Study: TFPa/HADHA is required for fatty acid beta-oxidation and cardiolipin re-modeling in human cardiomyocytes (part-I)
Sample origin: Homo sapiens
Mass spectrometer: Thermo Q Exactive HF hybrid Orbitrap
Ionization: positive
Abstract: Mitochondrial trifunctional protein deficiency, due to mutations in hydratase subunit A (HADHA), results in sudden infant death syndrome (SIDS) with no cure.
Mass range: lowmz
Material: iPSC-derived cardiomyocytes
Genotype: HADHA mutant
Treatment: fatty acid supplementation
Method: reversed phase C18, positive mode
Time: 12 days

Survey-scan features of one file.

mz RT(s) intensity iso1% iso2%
324.2168 238 4.8e6 - -
186.0580 242 8.5e6 - -
1153.7198 243 6.1e6 65 23
675.5436 243 4.2e7 42 10
702.5069 245 5.5e6 51 10
149.0233 247 1.7e7 - -
701.5591 250 3.4e7 45 10
678.5068 250 2.1e7 40 9
723.5409 250 4.2e6 46 10
778.5377 251 5.1e6 47 -
149.0233 252 1.9e7 - -
479.3704 252 3.2e7 30 5
474.4152 252 2.8e7 29 5
257.2109 252 8.3e6 16 -
439.3778 252 6.7e6 29 4
935.7518 252 6.3e6 58 21
502.4463 252 4.1e6 29 6
429.3724 253 2.3e7 30 5
790.5590 253 4.4e6 46 14
339.2893 254 4.3e6 23 3
728.5224 256 1.4e7 42 -
599.5031 257 9.3e6 40 10
876.5594 257 9.2e6 48 16
859.5330 257 4.0e6 45 16
754.5378 257 8.8e7 47 13
704.5225 260 6.8e7 42 11
907.5300 260 3.4e6 46 16
689.5591 260 2.2e7 44 11
885.5482 260 7.2e6 - -
902.5747 261 2.2e7 50 16
625.5186 261 1.9e7 44 11
721.5856 261 4.0e6 42 13
886.5517 261 4.0e6 33 7
730.5380 262 1.1e8 45 11
231.1161 262 8.2e6 - -
780.5534 263 8.7e7 51 14
830.5689 263 1.2e7 51 14
149.0233 264 2.3e7 9 -
802.5353 264 4.9e6 48 -
719.5698 266 2.3e7 45 10
752.5200 266 4.9e6 40 -
692.5224 266 4.4e6 44 8
806.5691 269 7.2e7 51 14
149.0233 269 1.9e7 - -
828.5510 269 4.9e6 50 -
756.5534 269 5.7e7 46 12
778.5356 269 3.5e6 48 -
130.1590 272 2.0e7 1 -
782.5687 274 5.5e7 48 12
768.5533 274 9.8e6 44 13
447.3829 274 3.4e6 29 5
339.2892 275 7.8e6 25 3
718.5379 275 5.7e6 44 10
792.5743 275 4.1e6 47 -
732.5437 277 1.4e7 20 -
703.5751 278 1.2e9 43 11
730.5377 278 1.3e8 45 -
175.8904 278 1.3e7 11 -
175.8954 278 8.5e6 - -
184.0733 278 7.1e6 3 -
744.5536 278 6.5e6 44 -
176.1410 278 5.6e6 - -
176.1459 278 3.4e6 - -
750.5635 280 1.1e7 43 11
725.5569 280 1.0e7 44 11
698.4996 280 5.2e6 51 13
756.5532 281 1.1e8 49 12
806.5690 282 4.0e7 47 -
764.5583 282 6.1e6 48 -
728.5198 282 1.1e7 39 -
706.5383 283 7.6e8 43 11
176.6312 283 8.2e6 - -
176.6362 283 5.2e6 - -
176.8818 283 3.4e6 - -
729.5903 285 1.6e8 46 11
776.5794 285 4.2e7 50 14
577.5187 285 1.4e7 40 10
790.5739 285 1.0e7 54 -
854.5748 285 8.8e6 48 12
661.5276 285 6.3e6 38 -
716.5661 285 4.6e6 39 -
764.5214 285 4.2e6 42 -
369.3512 285 4.3e7 30 4
836.5432 285 2.2e7 74 26
722.5118 285 7.8e6 47 11
812.5432 285 6.6e6 49 17
186.0580 285 6.6e6 - -
859.5305 285 5.8e6 54 21
754.5356 286 4.1e6 - -
832.5845 286 4.7e7 51 14
858.5998 286 2.1e7 51 16
792.5882 286 6.5e6 48 -
909.5467 286 4.5e6 54 -
766.5726 287 4.6e6 49 12
183.3857 287 3.7e6 - -
732.5537 287 7.8e8 45 12
183.1349 287 7.9e6 - -
183.1402 287 5.3e6 11 -
904.5901 288 1.2e8 56 15
627.5341 288 1.1e8 44 12
